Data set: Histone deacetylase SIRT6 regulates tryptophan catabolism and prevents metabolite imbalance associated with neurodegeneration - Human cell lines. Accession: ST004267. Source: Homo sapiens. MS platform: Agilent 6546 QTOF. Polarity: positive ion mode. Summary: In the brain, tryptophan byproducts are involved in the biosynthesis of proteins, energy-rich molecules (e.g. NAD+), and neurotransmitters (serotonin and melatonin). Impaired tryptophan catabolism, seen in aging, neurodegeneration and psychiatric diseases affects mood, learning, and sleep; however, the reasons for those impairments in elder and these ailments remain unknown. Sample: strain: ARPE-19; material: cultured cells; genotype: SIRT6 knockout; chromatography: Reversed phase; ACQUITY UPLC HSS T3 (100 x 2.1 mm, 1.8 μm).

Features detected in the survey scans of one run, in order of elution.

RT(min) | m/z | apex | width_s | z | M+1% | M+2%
8.94 | 874.369 | 1.8e4 | 10 | - | - | -
8.96 | 900.496 | 5.3e4 | 19 | - | - | -
8.96 | 873.389 | 4.9e4 | 15 | - | - | -
8.96 | 967.594 | 4.8e4 | 11 | - | - | -
8.96 | 941.200 | 4.1e4 | 20 | - | - | -
8.96 | 985.924 | 3.3e4 | 28 | 3 | 141 | -
8.96 | 985.972 | 3.3e4 | 21 | - | - | -
8.96 | 942.426 | 3.1e4 | 26 | 2 | 59 | -
8.96 | 832.906 | 3.0e4 | 25 | - | - | -
8.96 | 942.353 | 3.0e4 | 10 | - | - | -
8.96 | 795.929 | 2.9e4 | 14 | - | - | -
8.96 | 873.922 | 2.8e4 | 11 | - | - | -
8.96 | 919.046 | 2.3e4 | 18 | - | - | -
8.96 | 833.333 | 2.3e4 | 11 | - | - | -
8.96 | 814.060 | 2.3e4 | 15 | - | - | -
8.96 | 874.403 | 2.3e4 | 15 | - | - | -
8.96 | 943.018 | 2.2e4 | 16 | - | - | -
8.96 | 967.800 | 2.2e4 | 18 | 2 | 101 | -
8.96 | 918.949 | 2.0e4 | 14 | - | - | -
8.96 | 814.413 | 1.9e4 | 8 | - | - | -
8.98 | 895.042 | 5.7e4 | 19 | - | - | -
8.98 | 852.616 | 5.1e4 | 16 | - | - | -
8.98 | 832.846 | 4.5e4 | 20 | - | - | -
8.98 | 852.641 | 4.4e4 | 23 | - | - | -
8.98 | 918.128 | 4.3e4 | 18 | - | - | -
8.98 | 778.582 | 4.3e4 | 19 | - | - | -
8.98 | 994.495 | 4.3e4 | 24 | - | - | -
8.98 | 778.561 | 4.0e4 | 20 | - | - | -
8.98 | 873.431 | 3.9e4 | 23 | - | - | -
8.98 | 967.724 | 3.9e4 | 20 | - | - | -
8.98 | 852.663 | 3.9e4 | 14 | 2 | 60 | -
8.98 | 994.551 | 3.9e4 | 20 | - | - | -
8.98 | 832.859 | 3.8e4 | 15 | 2 | 53 | -
8.98 | 941.563 | 3.5e4 | 20 | 1 | 76 | -
8.98 | 761.998 | 3.4e4 | 23 | - | - | -
8.98 | 918.204 | 3.3e4 | 18 | 2 | 73 | -
8.98 | 795.899 | 3.2e4 | 23 | - | - | -
8.98 | 746.081 | 3.1e4 | 18 | - | - | -
8.98 | 918.604 | 3.0e4 | 15 | - | - | -
8.98 | 918.230 | 2.8e4 | 16 | - | - | -
